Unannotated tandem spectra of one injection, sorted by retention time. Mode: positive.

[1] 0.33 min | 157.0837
66.0451 / 6.40%
67.9343 / 16.88%
69.9609 / 17.40%
71.9292 / 14.06%
71.9510 / 13.29%
72.9373 / 100.00%
72.9857 / 6.90%
76.9326 / 8.18%
80.0475 / 6.65%
86.9605 / 9.21%
98.9757 / 32.23%
104.9523 / 5.63%
130.9306 / 8.18%
131.9654 / 6.14%

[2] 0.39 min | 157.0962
55.9331 / 11.63%
56.9416 / 17.94%
62.9828 / 14.95%
66.0051 / 11.63%
67.9360 / 25.90%
69.0695 / 12.29%
71.9267 / 9.97%
71.9409 / 13.95%
71.9535 / 23.25%
72.9375 / 100.00%
73.9390 / 12.95%
74.9543 / 13.62%
98.9760 / 59.81%
117.9450 / 11.96%

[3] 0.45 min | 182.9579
55.9341 / 15.60%
72.9377 / 34.50%
84.9602 / 69.19%
97.9690 / 100.00%
98.9751 / 26.25%
99.9340 / 7.34%
100.9319 / 15.05%
109.0402 / 8.44%
112.9566 / 14.31%
113.9632 / 34.30%
114.9553 / 9.54%
126.9678 / 14.31%
141.9583 / 40.92%
154.0779 / 7.34%

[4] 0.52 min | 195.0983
84.9597 / 23.54%
87.0286 / 20.36%
99.0053 / 17.65%
109.9583 / 25.34%
125.9642 / 25.34%
128.9882 / 22.17%
130.9429 / 24.89%
135.0453 / 100.00%
142.9545 / 26.71%
151.9388 / 19.01%
153.0132 / 17.20%
155.9746 / 32.13%
168.9742 / 17.65%
171.0018 / 17.65%

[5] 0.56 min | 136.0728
54.9473 / 12.90%
60.9724 / 17.74%
65.9402 / 15.05%
69.0467 / 16.13%
76.9211 / 18.82%
77.0412 / 16.13%
78.9849 / 100.00%
79.0536 / 17.74%
79.9835 / 18.27%
91.0535 / 26.88%
93.0453 / 19.90%
98.9909 / 13.44%
99.9473 / 18.27%
116.9337 / 31.71%

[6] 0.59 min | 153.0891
67.9350 / 30.40%
68.9844 / 12.70%
70.9425 / 13.07%
71.9519 / 20.39%
72.9370 / 100.00%
78.9863 / 17.69%
79.0520 / 15.00%
80.9918 / 12.70%
90.9465 / 12.70%
90.9871 / 12.70%
98.9753 / 83.06%
100.9417 / 31.54%
113.9632 / 14.61%
113.9901 / 13.07%

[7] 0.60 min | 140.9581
56.9417 / 14.44%
66.0055 / 7.59%
67.0603 / 7.04%
71.9517 / 8.52%
72.9336 / 15.37%
84.9596 / 100.00%
96.0789 / 7.41%
96.0887 / 7.41%
97.9691 / 21.11%
97.9978 / 6.67%
98.9765 / 48.88%
100.9321 / 10.74%
104.0104 / 9.44%
116.9889 / 8.33%

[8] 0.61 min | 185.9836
72.9365 / 28.08%
84.9601 / 100.00%
97.9690 / 35.62%
101.9506 / 11.99%
102.9485 / 13.13%
105.9348 / 11.16%
111.9677 / 8.70%
112.9555 / 10.84%
113.9622 / 18.23%
118.9465 / 10.18%
141.9595 / 16.75%
143.0073 / 12.15%
161.0112 / 10.51%
163.9399 / 9.20%

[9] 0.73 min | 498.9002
80.9483 / 76.37%
82.9457 / 19.54%
138.9075 / 21.11%
140.9023 / 13.27%
145.0470 / 19.02%
196.8652 / 29.91%
198.8614 / 38.48%
200.0398 / 12.45%
205.0689 / 100.00%
206.0453 / 18.04%
207.0133 / 10.22%
254.8232 / 15.59%
256.8219 / 16.93%
258.8182 / 18.49%

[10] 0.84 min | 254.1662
70.0654 / 41.48%
97.0779 / 2.78%
98.0606 / 38.53%
110.0715 / 3.53%
122.0955 / 4.87%
124.9998 / 3.02%
125.0717 / 41.72%
126.0801 / 2.69%
153.0676 / 2.60%
154.0738 / 2.92%
167.1176 / 48.83%
168.1240 / 3.25%
195.1126 / 100.00%
196.1155 / 17.13%

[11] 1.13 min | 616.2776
166.0851 / 24.55%
182.0774 / 18.80%
357.2358 / 11.22%
358.1649 / 11.22%
517.7507 / 33.94%
518.2618 / 19.85%
519.6230 / 11.49%
558.2801 / 18.02%
566.7375 / 40.99%
567.2501 / 12.54%
567.2866 / 33.15%
567.7906 / 28.71%
568.2889 / 15.15%
616.2747 / 100.00%

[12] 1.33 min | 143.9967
56.9425 / 11.27%
67.9354 / 5.56%
84.0806 / 12.24%
84.9600 / 100.00%
97.9693 / 29.20%
98.9779 / 6.82%
100.9345 / 7.09%
102.0899 / 5.42%
103.0130 / 5.29%
104.0096 / 9.18%
112.9579 / 7.09%
115.9632 / 5.42%
128.9388 / 8.20%
141.1185 / 5.29%

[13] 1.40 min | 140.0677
55.9351 / 16.06%
56.9427 / 9.09%
57.9342 / 10.30%
58.9722 / 16.06%
67.9344 / 13.33%
71.9292 / 14.25%
72.9370 / 23.94%
78.9855 / 30.91%
84.9593 / 49.71%
95.0309 / 10.30%
98.9754 / 100.00%
116.0561 / 10.61%
120.0420 / 13.02%
123.9722 / 8.79%

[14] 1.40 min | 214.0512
70.0647 / 73.00%
84.9605 / 82.52%
86.9524 / 69.82%
89.0593 / 84.13%
113.9882 / 60.30%
127.0037 / 61.91%
129.9615 / 55.57%
146.9973 / 100.00%
147.9702 / 87.30%
158.9748 / 65.09%
160.0121 / 85.69%
170.9867 / 65.09%
172.9914 / 88.87%
197.1539 / 63.48%

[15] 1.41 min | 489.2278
86.1027 / 16.35%
226.0893 / 16.82%
244.0948 / 30.30%
244.1151 / 15.87%
246.1429 / 32.69%
279.1307 / 19.23%
359.1187 / 71.63%
399.4133 / 18.75%
405.4922 / 16.82%
409.4267 / 16.35%
441.1514 / 16.82%
462.6620 / 18.27%
472.2444 / 21.63%
489.2309 / 100.00%

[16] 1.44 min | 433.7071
70.0652 / 8.59%
71.0679 / 2.44%
115.0381 / 2.58%
187.1074 / 24.30%
188.1110 / 4.96%
215.1027 / 6.49%
317.1510 / 3.84%
326.1577 / 100.00%
326.6593 / 28.22%
327.1642 / 5.38%
346.9039 / 2.51%
351.0182 / 2.65%
365.1449 / 2.79%
410.2087 / 2.86%

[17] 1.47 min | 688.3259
104.1060 / 9.36%
147.0775 / 12.33%
157.0855 / 22.38%
479.4600 / 10.96%
519.0159 / 8.22%
564.7526 / 8.22%
575.9971 / 10.73%
577.0703 / 9.59%
579.4974 / 8.45%
585.5952 / 12.33%
590.1000 / 10.50%
593.8092 / 7.99%
604.0400 / 8.67%
688.3281 / 100.00%

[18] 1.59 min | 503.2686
86.0581 / 12.02%
114.0552 / 33.86%
116.0697 / 42.41%
128.0711 / 77.83%
129.0755 / 16.46%
131.0828 / 44.63%
243.1340 / 100.00%
244.1353 / 12.98%
267.9675 / 12.02%
317.1273 / 12.34%
332.9953 / 12.34%
370.0255 / 16.14%
386.9883 / 13.29%
402.9989 / 12.02%

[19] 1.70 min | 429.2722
70.0648 / 46.12%
169.1362 / 40.60%
183.1494 / 100.00%
184.1512 / 14.03%
191.0384 / 13.28%
197.1292 / 24.72%
203.1283 / 20.30%
211.1440 / 16.98%
248.9777 / 14.76%
255.9380 / 15.12%
258.9838 / 14.03%
296.8394 / 15.87%
330.1973 / 32.47%
354.1146 / 13.28%

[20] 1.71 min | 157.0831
68.9517 / 17.35%
71.9299 / 18.37%
71.9522 / 44.38%
72.9369 / 100.00%
75.9446 / 17.35%
78.9844 / 36.23%
84.9598 / 51.51%
90.9468 / 20.92%
96.0894 / 17.86%
98.9452 / 16.32%
98.9751 / 99.51%
107.0544 / 18.37%
113.9881 / 18.87%
118.9265 / 27.54%

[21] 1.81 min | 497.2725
230.1142 / 100.00%
268.1636 / 7.09%
343.0615 / 6.08%
343.1974 / 10.30%
379.9643 / 6.42%
403.4185 / 5.91%
413.3992 / 6.08%
430.4442 / 7.60%
431.1827 / 7.09%
434.9526 / 5.58%
438.2186 / 5.74%
454.8023 / 5.74%
459.4503 / 7.77%
497.2711 / 79.88%

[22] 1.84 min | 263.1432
70.0652 / 100.00%
84.0826 / 9.18%
84.9603 / 10.95%
93.9847 / 6.76%
100.9888 / 9.34%
107.0497 / 14.65%
120.0801 / 30.76%
124.9900 / 7.24%
125.0259 / 8.37%
131.0013 / 12.56%
136.0777 / 9.66%
149.0131 / 7.09%
154.0733 / 10.14%
173.0480 / 7.57%

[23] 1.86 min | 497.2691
70.0649 / 25.56%
127.0868 / 20.18%
133.0609 / 28.93%
155.0817 / 41.26%
158.9670 / 8.75%
212.1804 / 9.19%
213.0871 / 9.64%
213.1505 / 9.19%
230.1125 / 100.00%
268.1651 / 10.99%
268.8179 / 8.07%
327.0619 / 10.54%
359.9741 / 8.75%
488.7989 / 8.07%

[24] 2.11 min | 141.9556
55.9334 / 11.41%
71.9289 / 8.56%
74.0526 / 6.41%
84.9593 / 100.00%
96.0787 / 28.34%
97.9688 / 30.83%
98.9757 / 58.30%
100.9323 / 9.63%
113.9648 / 6.95%
118.9423 / 9.27%
120.0188 / 10.16%
126.9691 / 8.02%
139.1210 / 6.77%
140.0688 / 14.26%

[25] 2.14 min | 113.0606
56.9647 / 8.03%
66.0414 / 7.67%
70.0646 / 8.39%
70.9421 / 21.53%
71.9334 / 17.15%
72.9378 / 100.00%
74.9361 / 8.03%
78.9954 / 13.87%
80.0360 / 15.33%
80.0564 / 9.49%
83.9994 / 10.95%
85.0642 / 13.13%
96.0798 / 12.77%
100.9428 / 12.77%

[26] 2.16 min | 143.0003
55.9381 / 7.69%
56.9432 / 12.45%
59.0062 / 6.23%
67.9353 / 8.61%
82.9966 / 6.96%
84.9600 / 100.00%
96.0781 / 8.61%
97.9689 / 14.83%
98.9760 / 25.46%
100.9735 / 6.41%
102.9717 / 7.69%
104.9996 / 6.96%
116.9885 / 9.16%
118.0640 / 6.59%

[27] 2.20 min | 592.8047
130.0496 / 40.80%
147.0767 / 50.34%
148.0760 / 31.30%
157.0812 / 37.41%
248.1277 / 51.01%
394.2950 / 26.53%
402.9208 / 29.92%
494.2705 / 51.68%
495.2736 / 29.25%
501.7857 / 40.80%
562.2888 / 30.62%
583.7889 / 44.90%
584.2954 / 28.58%
592.8073 / 100.00%

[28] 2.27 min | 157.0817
67.9348 / 24.49%
68.9650 / 28.05%
72.9359 / 54.10%
72.9842 / 17.86%
89.9398 / 27.05%
98.9761 / 100.00%
113.9649 / 50.49%
113.9853 / 18.37%
114.9867 / 18.87%
115.9791 / 18.37%
119.0081 / 16.83%
120.0002 / 19.38%
128.9474 / 19.38%
140.9722 / 17.35%

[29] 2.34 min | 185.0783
55.9343 / 32.79%
56.9426 / 21.59%
56.9658 / 19.20%
72.9372 / 17.60%
74.9537 / 14.66%
84.9600 / 100.00%
84.9862 / 10.67%
90.9039 / 12.81%
97.9689 / 45.34%
98.9761 / 11.73%
100.9330 / 20.80%
113.9672 / 17.07%
126.9665 / 19.74%
127.0866 / 10.93%

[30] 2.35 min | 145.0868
55.9332 / 11.25%
62.9820 / 29.44%
64.9779 / 13.42%
66.0470 / 14.28%
70.0685 / 14.28%
72.9366 / 12.55%
73.0284 / 13.85%
79.0534 / 17.75%
81.9604 / 18.18%
84.9597 / 100.00%
85.0225 / 11.69%
88.0043 / 13.42%
88.9876 / 13.85%
98.9748 / 14.72%

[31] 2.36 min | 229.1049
82.0302 / 27.22%
84.9595 / 100.00%
90.9780 / 24.49%
98.0318 / 24.49%
98.9750 / 48.29%
113.0598 / 29.25%
115.0376 / 31.30%
128.9888 / 23.80%
130.9683 / 23.13%
146.9748 / 24.49%
148.9369 / 25.17%
187.0278 / 26.54%
194.9229 / 25.17%
229.1067 / 28.56%

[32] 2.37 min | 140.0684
55.9345 / 52.15%
57.9347 / 35.47%
58.9693 / 17.74%
67.9359 / 32.79%
68.9330 / 18.27%
70.9819 / 17.74%
71.9527 / 43.02%
78.9850 / 69.87%
80.9924 / 20.43%
84.9595 / 100.00%
96.9954 / 39.79%
97.9687 / 19.36%
98.9753 / 86.57%
132.9214 / 18.27%

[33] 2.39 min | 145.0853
56.9648 / 7.41%
60.9850 / 6.88%
62.9813 / 7.41%
64.9771 / 15.87%
65.0459 / 14.28%
70.0667 / 8.73%
72.9374 / 20.37%
84.9598 / 100.00%
88.0237 / 7.67%
98.9763 / 13.76%
100.9488 / 8.73%
113.9852 / 7.67%
117.0569 / 8.47%
129.9417 / 9.26%

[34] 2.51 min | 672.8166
157.0861 / 25.00%
247.1159 / 17.79%
307.2217 / 15.38%
450.8852 / 16.82%
456.9410 / 20.19%
488.5333 / 16.35%
525.0107 / 16.35%
533.5270 / 16.82%
566.7430 / 48.07%
567.2435 / 69.24%
569.8847 / 18.27%
578.9190 / 15.87%
625.2885 / 20.19%
672.8181 / 100.00%

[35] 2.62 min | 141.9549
67.9344 / 23.35%
71.9295 / 12.57%
71.9522 / 12.88%
72.9375 / 17.07%
84.9602 / 100.00%
96.0777 / 12.27%
97.9693 / 25.44%
98.9760 / 76.95%
99.9789 / 20.36%
116.0169 / 12.57%
118.9435 / 15.56%
119.0430 / 12.27%
128.9405 / 13.77%
140.0730 / 12.57%

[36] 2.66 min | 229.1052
70.0647 / 15.94%
71.9270 / 15.94%
74.9551 / 27.05%
84.9596 / 100.00%
98.0588 / 15.94%
100.9686 / 16.43%
100.9927 / 20.78%
107.0496 / 17.87%
113.9645 / 16.91%
125.0593 / 22.71%
128.9417 / 17.87%
132.9656 / 19.81%
144.9560 / 19.32%
168.0488 / 15.45%

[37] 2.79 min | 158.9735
56.9657 / 15.42%
60.9863 / 27.91%
70.9575 / 11.25%
71.9518 / 15.00%
72.9370 / 28.34%
80.9503 / 10.83%
87.9938 / 12.50%
88.9917 / 11.25%
93.0359 / 13.33%
98.9758 / 100.00%
111.0431 / 15.42%
112.9233 / 13.33%
128.9374 / 12.08%
134.9515 / 20.00%

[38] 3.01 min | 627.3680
115.0465 / 7.26%
149.0125 / 12.90%
157.0811 / 13.92%
411.2688 / 14.92%
436.1070 / 6.85%
452.9269 / 7.26%
488.9709 / 6.85%
490.9408 / 7.06%
498.5535 / 7.46%
506.2112 / 7.66%
518.4238 / 7.66%
523.7535 / 6.85%
552.4529 / 7.06%
627.3712 / 100.00%

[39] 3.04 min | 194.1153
84.9600 / 44.34%
132.0051 / 18.87%
132.9584 / 15.56%
133.1041 / 16.98%
134.9417 / 36.33%
135.0449 / 100.00%
135.0647 / 19.34%
136.0447 / 26.88%
148.0217 / 17.92%
148.9940 / 22.17%
166.0888 / 16.50%
173.9847 / 15.56%
188.0201 / 15.56%
194.1163 / 81.59%

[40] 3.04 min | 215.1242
71.9522 / 25.17%
84.9598 / 100.00%
98.9754 / 69.04%
113.9855 / 49.02%
114.9835 / 78.08%
125.0276 / 26.44%
132.9580 / 52.25%
143.0368 / 30.96%
154.9542 / 26.44%
170.1199 / 32.25%
174.9722 / 36.13%
174.9927 / 29.69%
209.0331 / 33.54%
215.1267 / 92.92%

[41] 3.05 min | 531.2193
212.1036 / 19.01%
320.1236 / 36.77%
377.9096 / 14.88%
391.4589 / 20.25%
398.1821 / 18.18%
402.4951 / 18.59%
417.1700 / 16.53%
435.0391 / 16.94%
444.0376 / 16.94%
455.0134 / 15.70%
466.4669 / 16.11%
486.5092 / 17.77%
513.2039 / 21.90%
531.2189 / 100.00%

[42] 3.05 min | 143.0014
55.9327 / 27.93%
56.9414 / 19.80%
62.9820 / 21.83%
64.9827 / 19.80%
67.9362 / 41.11%
68.9349 / 17.26%
71.9304 / 25.39%
71.9531 / 21.33%
72.9383 / 49.76%
81.0037 / 24.37%
84.9592 / 100.00%
86.9529 / 24.88%
90.0455 / 19.80%
98.9749 / 44.17%

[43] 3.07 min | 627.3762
135.0036 / 10.77%
217.1211 / 9.67%
271.1267 / 6.75%
312.1917 / 7.12%
318.1725 / 10.77%
367.2308 / 8.21%
393.2501 / 17.70%
411.2617 / 45.80%
411.2898 / 6.75%
412.2643 / 17.70%
502.3913 / 11.68%
528.3016 / 8.76%
609.3510 / 8.39%
627.3713 / 100.00%

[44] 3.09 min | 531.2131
70.0653 / 31.10%
159.0902 / 100.00%
160.0934 / 36.60%
184.1094 / 33.54%
246.1693 / 25.00%
256.1414 / 28.66%
284.1370 / 54.25%
294.1240 / 61.57%
322.1172 / 55.47%
378.8981 / 24.39%
383.1914 / 29.88%
398.1820 / 33.54%
405.0562 / 28.05%
417.1722 / 26.83%

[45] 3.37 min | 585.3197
157.0744 / 2.26%
211.1443 / 2.84%
332.1670 / 2.72%
339.1990 / 2.95%
344.1801 / 5.39%
375.1881 / 3.53%
405.8919 / 2.90%
448.5081 / 2.49%
468.2473 / 4.17%
472.2465 / 4.00%
496.9424 / 2.72%
510.1071 / 3.59%
555.9609 / 2.20%
585.3220 / 100.00%

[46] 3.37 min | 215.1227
84.9595 / 34.59%
98.9772 / 29.96%
100.9685 / 17.72%
115.0226 / 16.03%
125.0287 / 17.72%
128.9881 / 26.59%
131.0007 / 20.25%
131.0158 / 23.21%
133.9278 / 17.72%
174.9948 / 23.21%
175.0073 / 24.05%
186.9932 / 18.57%
191.0583 / 16.88%
215.1261 / 100.00%

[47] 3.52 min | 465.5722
72.0793 / 36.08%
102.0562 / 18.36%
110.0716 / 17.09%
197.1299 / 37.04%
212.1020 / 31.01%
215.1409 / 57.28%
243.1327 / 76.27%
296.1980 / 20.57%
324.1924 / 21.20%
351.8398 / 100.00%
352.1715 / 58.84%
374.0140 / 14.87%
375.1783 / 15.82%
384.8618 / 40.19%

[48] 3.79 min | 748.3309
157.0812 / 9.84%
511.9914 / 9.84%
548.4834 / 9.13%
668.6567 / 9.13%
671.8079 / 9.37%
679.7975 / 10.54%
699.3406 / 18.51%
699.4228 / 8.43%
699.8460 / 22.01%
700.3370 / 18.26%
739.3293 / 27.39%
739.8154 / 22.01%
740.3174 / 22.25%
748.3318 / 100.00%

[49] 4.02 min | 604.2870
86.0962 / 10.23%
185.1644 / 15.95%
213.1233 / 9.22%
213.1609 / 18.30%
432.6701 / 5.99%
449.2238 / 10.83%
498.2133 / 100.00%
498.7115 / 46.24%
499.2108 / 28.86%
520.7892 / 7.47%
521.2919 / 7.60%
546.3123 / 5.92%
547.7512 / 5.65%
566.7357 / 5.45%

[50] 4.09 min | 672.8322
70.0655 / 11.54%
72.0795 / 10.87%
86.0966 / 8.06%
136.0766 / 15.31%
148.0604 / 9.39%
197.1278 / 12.21%
261.1216 / 13.56%
358.1972 / 11.81%
542.7605 / 8.99%
599.3095 / 11.81%
623.2971 / 13.29%
623.7983 / 17.98%
624.3025 / 9.66%
672.8343 / 100.00%

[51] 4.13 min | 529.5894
86.0967 / 42.07%
156.0773 / 6.60%
185.1649 / 7.98%
213.1603 / 5.89%
215.1395 / 53.86%
243.1343 / 100.00%
244.1376 / 12.26%
356.2182 / 27.03%
455.2864 / 7.85%
496.9309 / 18.51%
497.2655 / 12.35%
517.7534 / 29.83%
518.2550 / 16.63%
529.5896 / 77.10%

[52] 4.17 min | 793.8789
243.1342 / 30.62%
356.2178 / 58.95%
357.2207 / 12.54%
427.2912 / 11.16%
455.2839 / 36.86%
456.2859 / 10.49%
566.7394 / 38.92%
567.2361 / 50.66%
567.7396 / 21.96%
744.8908 / 13.79%
745.3887 / 24.33%
745.8856 / 17.46%
791.3763 / 13.62%
793.8789 / 100.00%

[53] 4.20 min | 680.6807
129.1024 / 6.42%
156.0783 / 1.79%
228.1710 / 3.61%
517.7508 / 1.86%
566.7422 / 9.05%
567.2424 / 3.26%
567.7453 / 1.93%
604.6238 / 6.36%
604.9590 / 4.79%
605.2948 / 3.34%
647.6873 / 8.47%
648.0218 / 7.83%
648.3555 / 4.73%
680.6802 / 100.00%

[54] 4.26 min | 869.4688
198.1247 / 14.27%
226.1177 / 42.07%
355.1604 / 94.14%
356.1664 / 14.56%
454.2295 / 100.00%
455.2311 / 20.21%
525.2641 / 38.53%
567.3133 / 32.06%
596.3397 / 21.77%
624.3340 / 47.14%
625.3354 / 18.46%
699.3658 / 67.58%
700.3695 / 30.96%
737.4187 / 35.01%

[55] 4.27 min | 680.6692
157.0793 / 10.13%
213.1238 / 23.52%
230.1130 / 34.99%
356.2195 / 14.15%
455.2882 / 40.53%
518.2599 / 13.00%
518.7490 / 10.52%
567.2332 / 14.72%
600.3135 / 11.47%
605.2842 / 11.47%
648.0226 / 16.44%
648.3463 / 12.43%
678.4183 / 14.15%
680.6757 / 100.00%

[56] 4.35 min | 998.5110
226.1193 / 36.33%
355.1617 / 61.62%
454.2272 / 100.00%
525.2629 / 45.04%
567.3134 / 36.06%
596.3403 / 16.32%
624.3353 / 70.36%
625.3349 / 33.89%
681.3536 / 12.79%
737.4155 / 25.17%
738.4261 / 17.14%
828.4069 / 60.84%
829.4086 / 24.90%
851.4572 / 12.11%

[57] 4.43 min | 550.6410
70.0655 / 7.12%
132.1025 / 8.94%
185.1640 / 7.59%
325.1865 / 12.18%
326.2082 / 100.00%
327.2131 / 8.39%
428.2097 / 6.41%
496.2340 / 6.41%
540.7608 / 9.02%
544.6359 / 6.17%
547.3288 / 7.04%
548.2752 / 6.73%
548.3331 / 6.81%
550.6352 / 10.92%

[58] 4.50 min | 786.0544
86.0968 / 25.95%
133.0618 / 11.15%
169.1314 / 11.85%
233.1506 / 11.15%
428.2157 / 33.15%
673.6588 / 9.88%
702.3402 / 17.49%
778.4131 / 14.39%
781.8934 / 68.85%
782.3925 / 100.00%
782.8923 / 70.12%
783.3964 / 31.88%
783.9000 / 9.88%
784.4388 / 10.44%

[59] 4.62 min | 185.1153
55.9356 / 25.49%
67.9357 / 16.53%
69.9414 / 9.24%
71.9298 / 21.57%
84.9595 / 100.00%
86.0955 / 16.25%
96.9364 / 12.61%
97.9699 / 33.06%
97.9900 / 9.80%
100.9336 / 27.73%
112.9322 / 9.52%
112.9890 / 11.77%
118.9208 / 10.93%
120.9521 / 9.52%

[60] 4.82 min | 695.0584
171.1491 / 20.17%
199.1441 / 72.56%
200.1477 / 13.65%
213.1238 / 100.00%
214.1254 / 13.51%
298.2127 / 46.58%
332.1646 / 14.18%
479.2309 / 13.38%
595.6578 / 41.72%
595.9898 / 24.19%
596.3239 / 15.26%
628.6807 / 22.31%
629.3478 / 14.99%
691.3397 / 16.26%

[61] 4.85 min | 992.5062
86.0954 / 13.48%
147.0766 / 32.93%
216.0962 / 14.84%
234.1087 / 100.00%
235.1130 / 13.65%
347.1910 / 22.86%
547.3027 / 15.53%
621.7947 / 21.67%
622.2996 / 14.33%
622.7970 / 20.14%
875.9337 / 13.82%
958.4641 / 15.53%
958.9601 / 17.75%
992.5101 / 79.69%

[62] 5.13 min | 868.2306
453.2442 / 24.58%
454.2510 / 17.54%
545.7992 / 27.78%
546.2975 / 33.86%
595.6527 / 21.64%
635.3440 / 21.23%
636.3399 / 16.39%
638.3461 / 41.72%
639.3521 / 16.15%
653.3578 / 100.00%
654.3585 / 33.35%
727.0724 / 41.48%
727.4094 / 41.97%
728.0740 / 17.13%

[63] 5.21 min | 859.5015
230.1133 / 23.80%
231.1700 / 32.37%
258.1096 / 48.90%
437.2025 / 17.43%
441.3055 / 47.14%
454.2317 / 16.15%
549.2995 / 16.33%
567.3120 / 30.91%
624.3298 / 16.42%
730.9534 / 34.50%
731.4534 / 47.24%
800.9641 / 19.27%
850.9958 / 31.47%
859.5004 / 100.00%

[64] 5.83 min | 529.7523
178.0943 / 6.93%
231.0731 / 8.09%
245.0889 / 6.93%
253.1458 / 7.71%
314.0186 / 6.93%
347.7783 / 8.28%
443.1394 / 7.51%
457.9328 / 8.48%
515.7505 / 12.52%
516.2679 / 6.55%
517.7849 / 9.25%
522.2479 / 7.32%
522.7612 / 12.92%
529.7508 / 100.00%

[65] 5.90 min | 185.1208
72.9371 / 17.11%
84.9597 / 100.00%
97.9695 / 38.67%
100.9918 / 12.26%
104.9649 / 8.09%
113.9644 / 11.86%
113.9860 / 11.59%
114.9510 / 12.13%
128.9489 / 7.14%
128.9876 / 12.81%
130.1589 / 8.09%
130.1732 / 7.41%
141.9586 / 38.55%
164.9826 / 7.41%

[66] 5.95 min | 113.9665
53.9398 / 9.78%
56.9635 / 8.33%
69.0721 / 10.51%
70.0669 / 10.14%
71.9291 / 13.40%
71.9385 / 7.97%
72.9365 / 100.00%
74.9370 / 22.46%
75.9459 / 10.14%
79.0536 / 18.84%
82.9808 / 7.97%
99.0006 / 11.23%
100.9455 / 31.52%
107.0610 / 10.14%

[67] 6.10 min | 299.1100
145.1024 / 13.28%
206.1281 / 14.03%
211.0558 / 14.76%
230.9987 / 13.65%
237.0906 / 14.39%
239.1629 / 14.76%
241.0734 / 13.65%
252.1306 / 14.76%
259.0432 / 14.03%
266.1764 / 15.50%
267.2122 / 14.03%
281.0514 / 14.39%
293.0759 / 15.50%
299.1091 / 100.00%

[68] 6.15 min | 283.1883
82.9470 / 62.30%
115.0382 / 57.96%
125.0002 / 88.43%
199.9857 / 56.54%
206.9739 / 62.30%
212.1084 / 62.30%
227.8752 / 66.65%
228.0844 / 56.54%
230.0492 / 72.46%
237.0196 / 57.96%
245.0857 / 72.46%
264.0292 / 100.00%
281.0968 / 78.27%
281.1727 / 73.93%

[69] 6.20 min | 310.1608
107.0844 / 7.09%
109.1009 / 7.58%
175.0167 / 5.76%
181.0823 / 6.76%
188.9595 / 6.76%
238.1386 / 10.71%
239.1408 / 6.26%
244.9871 / 5.93%
249.1463 / 6.26%
269.0278 / 7.91%
273.0311 / 9.06%
293.2146 / 8.24%
307.1570 / 5.93%
310.1631 / 100.00%

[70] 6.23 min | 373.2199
82.0634 / 5.98%
95.0917 / 4.71%
118.9552 / 5.06%
131.0008 / 5.75%
160.9888 / 4.94%
171.0693 / 4.83%
179.9100 / 5.29%
197.9039 / 5.52%
213.1466 / 14.60%
226.9513 / 5.86%
241.0763 / 7.24%
298.8618 / 5.52%
313.1984 / 12.76%
373.2177 / 100.00%

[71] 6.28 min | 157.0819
56.9657 / 15.77%
63.0018 / 11.90%
70.9576 / 30.66%
71.9520 / 12.50%
72.0424 / 18.75%
72.9375 / 74.12%
72.9860 / 12.79%
74.9313 / 18.46%
83.9300 / 15.48%
98.9748 / 100.00%
106.9619 / 12.79%
113.9634 / 12.50%
113.9845 / 23.22%
113.9982 / 12.50%

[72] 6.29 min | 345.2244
87.0389 / 15.89%
95.0863 / 23.01%
123.0412 / 20.92%
125.0333 / 18.41%
131.0039 / 17.58%
151.9887 / 17.15%
178.0433 / 19.25%
184.9400 / 17.15%
201.0597 / 15.89%
219.8645 / 17.58%
228.0387 / 17.15%
228.8778 / 23.85%
229.9595 / 16.32%
345.2250 / 100.00%

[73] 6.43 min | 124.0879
55.9347 / 69.82%
56.9643 / 14.86%
57.9338 / 21.29%
59.9314 / 16.33%
67.9344 / 34.16%
71.9300 / 14.86%
72.9369 / 100.00%
81.9370 / 87.11%
82.9404 / 15.34%
84.9602 / 34.64%
96.9981 / 18.32%
99.9460 / 19.80%
109.9427 / 28.22%
121.0890 / 17.32%

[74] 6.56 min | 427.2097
197.0814 / 18.84%
293.1716 / 20.78%
311.9273 / 17.87%
340.9918 / 17.40%
360.9814 / 21.25%
366.6592 / 17.40%
369.1928 / 100.00%
371.2224 / 17.40%
379.9945 / 17.40%
385.1677 / 43.48%
387.2043 / 93.70%
388.2125 / 21.74%
400.6736 / 18.36%
405.1824 / 17.87%

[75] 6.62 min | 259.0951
84.9588 / 14.25%
123.1192 / 10.14%
131.0011 / 10.39%
141.0236 / 10.14%
151.0167 / 9.91%
167.9805 / 10.63%
169.9737 / 8.94%
172.0109 / 9.66%
195.9505 / 9.18%
197.0543 / 9.18%
201.1238 / 10.39%
217.0113 / 18.36%
228.9231 / 11.11%
259.0938 / 100.00%

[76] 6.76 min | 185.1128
55.9346 / 17.08%
56.9423 / 21.03%
56.9648 / 13.11%
71.9523 / 16.77%
72.9380 / 35.38%
79.0537 / 23.47%
84.9602 / 100.00%
86.9417 / 17.69%
90.9019 / 22.56%
97.9702 / 38.11%
101.9494 / 37.50%
113.9643 / 17.69%
116.9720 / 14.94%
126.9666 / 20.42%

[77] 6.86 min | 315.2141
83.0850 / 12.11%
95.0871 / 10.17%
111.0786 / 11.38%
113.9855 / 13.07%
219.1726 / 11.38%
223.9720 / 13.32%
264.0649 / 11.87%
266.1235 / 10.41%
274.1145 / 23.24%
283.1224 / 35.60%
285.1165 / 10.66%
292.1244 / 17.92%
296.8966 / 11.87%
315.2152 / 100.00%

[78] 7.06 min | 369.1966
84.9587 / 32.67%
97.0635 / 20.72%
183.0968 / 16.33%
184.9944 / 16.33%
225.0798 / 16.74%
238.0123 / 21.91%
239.0969 / 19.52%
239.9630 / 19.92%
241.0771 / 29.49%
243.0396 / 19.52%
255.0236 / 20.32%
278.1415 / 16.74%
333.1764 / 17.93%
369.1952 / 100.00%

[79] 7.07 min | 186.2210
67.0553 / 9.45%
72.9383 / 23.51%
84.9598 / 100.00%
88.9535 / 9.23%
90.9036 / 14.06%
96.9948 / 12.30%
97.9906 / 12.74%
98.9728 / 16.92%
100.9321 / 12.74%
100.9909 / 11.43%
116.9723 / 20.00%
119.0427 / 10.77%
126.9685 / 10.77%
128.9644 / 9.89%

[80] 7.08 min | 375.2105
80.9480 / 24.10%
157.0824 / 34.33%
181.1219 / 27.10%
236.9285 / 26.51%
266.1707 / 24.69%
295.9277 / 24.10%
299.1592 / 35.55%
304.9836 / 24.10%
310.1730 / 23.50%
337.0491 / 25.29%
355.2038 / 54.83%
373.0592 / 24.10%
373.2230 / 24.69%
375.2131 / 100.00%

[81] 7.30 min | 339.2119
135.0016 / 14.09%
183.0774 / 10.71%
235.1324 / 10.71%
244.9032 / 14.93%
257.8688 / 10.99%
278.1444 / 12.40%
290.2209 / 13.24%
293.1083 / 10.99%
304.9863 / 11.27%
336.2513 / 32.67%
337.1274 / 11.27%
337.1610 / 14.93%
337.2351 / 40.55%
339.2159 / 100.00%

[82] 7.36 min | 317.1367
71.0853 / 50.00%
95.0857 / 52.44%
133.1000 / 50.00%
147.1149 / 91.46%
156.1401 / 59.77%
213.1314 / 51.22%
240.8848 / 52.44%
248.1005 / 58.54%
250.9338 / 62.21%
252.0720 / 57.32%
263.9818 / 57.32%
286.2628 / 56.10%
315.1783 / 100.00%
317.1344 / 71.97%

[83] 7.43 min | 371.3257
84.9608 / 23.16%
113.9859 / 34.47%
131.0016 / 34.47%
150.1033 / 19.21%
183.0371 / 26.10%
211.8880 / 27.10%
230.8741 / 19.70%
236.8556 / 20.69%
240.0884 / 22.17%
243.0715 / 22.17%
255.1559 / 19.70%
268.2647 / 100.00%
269.2605 / 28.08%
273.0394 / 18.71%

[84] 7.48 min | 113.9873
46.9906 / 3.83%
55.9337 / 31.10%
55.9656 / 4.79%
56.9642 / 12.44%
57.9341 / 15.31%
58.0640 / 11.96%
71.9280 / 13.88%
71.9811 / 9.09%
72.9374 / 100.00%
73.9397 / 15.31%
74.9374 / 9.57%
80.9646 / 15.78%
84.0154 / 18.18%

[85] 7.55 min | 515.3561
184.0764 / 26.59%
209.1231 / 17.30%
269.1732 / 100.00%
270.1779 / 40.09%
319.1229 / 16.88%
335.9416 / 16.88%
349.1384 / 16.46%
382.0091 / 18.14%
425.6882 / 17.30%
430.1485 / 17.72%
435.0048 / 18.57%
436.0120 / 18.14%
462.1364 / 16.88%
467.1260 / 20.68%

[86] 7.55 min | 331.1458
91.0561 / 25.23%
98.9844 / 28.44%
113.0967 / 48.18%
185.1203 / 24.31%
249.9751 / 22.03%
263.9171 / 33.48%
269.1712 / 40.36%
279.2312 / 25.23%
280.8976 / 26.61%
293.2145 / 25.69%
295.2463 / 27.07%
303.1488 / 24.31%
329.1703 / 22.03%
329.2297 / 100.00%

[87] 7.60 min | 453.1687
123.0412 / 19.29%
140.0747 / 25.98%
208.0807 / 14.97%
281.0353 / 15.75%
311.2595 / 42.92%
339.1565 / 16.54%
365.0845 / 15.36%
402.1941 / 15.75%
409.1701 / 19.29%
413.8664 / 22.05%
424.1735 / 16.93%
442.7507 / 15.36%
450.3592 / 33.08%
453.1676 / 100.00%

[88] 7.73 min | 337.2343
64.9767 / 7.73%
80.9477 / 6.85%
84.9596 / 7.62%
121.1005 / 8.27%
127.0374 / 31.76%
128.0394 / 7.29%
129.0514 / 15.99%
148.8986 / 5.00%
174.9939 / 4.57%
185.1411 / 5.44%
211.1096 / 4.35%
222.8394 / 4.14%
247.1208 / 6.31%
337.2344 / 100.00%

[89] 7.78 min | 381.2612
113.9876 / 4.11%
127.0369 / 3.35%
129.0531 / 4.23%
145.0192 / 4.17%
152.0336 / 2.53%
171.0634 / 83.30%
172.0665 / 7.46%
173.0793 / 29.32%
212.0281 / 2.53%
236.2366 / 2.82%
277.9153 / 2.53%
319.2263 / 3.52%
363.2533 / 4.93%
381.2615 / 100.00%

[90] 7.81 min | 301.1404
71.0858 / 24.10%
113.9905 / 19.28%
127.0071 / 15.26%
135.1255 / 22.89%
155.1464 / 15.26%
163.0199 / 17.66%
225.1123 / 15.26%
228.9448 / 16.06%
233.0102 / 15.26%
246.9176 / 18.08%
259.0387 / 26.10%
269.0854 / 19.28%
282.2752 / 22.89%
301.1389 / 100.00%

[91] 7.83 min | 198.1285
70.0761 / 26.25%
72.0823 / 27.37%
84.9601 / 100.00%
98.9756 / 80.47%
113.9865 / 49.17%
114.9526 / 26.81%
114.9833 / 23.46%
132.9943 / 24.02%
141.9588 / 42.46%
142.9528 / 41.33%
154.9789 / 34.64%
155.9749 / 26.25%
183.1035 / 24.02%
198.1296 / 67.04%

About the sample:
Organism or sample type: Penicillium camemberti
Acquired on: impact
Preparation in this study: Fungi grown alone on cheese curd agar; UPLC C18 gradient 10-100% acetonitrile over 12 min, held at 100% for 2 min; MS2 on qTOF (Bruker impact).
Strain: SAM3
Medium: cheese curd agar
Treatment: monoculture (no partner)
Data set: Fungi IKproject pooledbiologicalreplicates MS2
Accession: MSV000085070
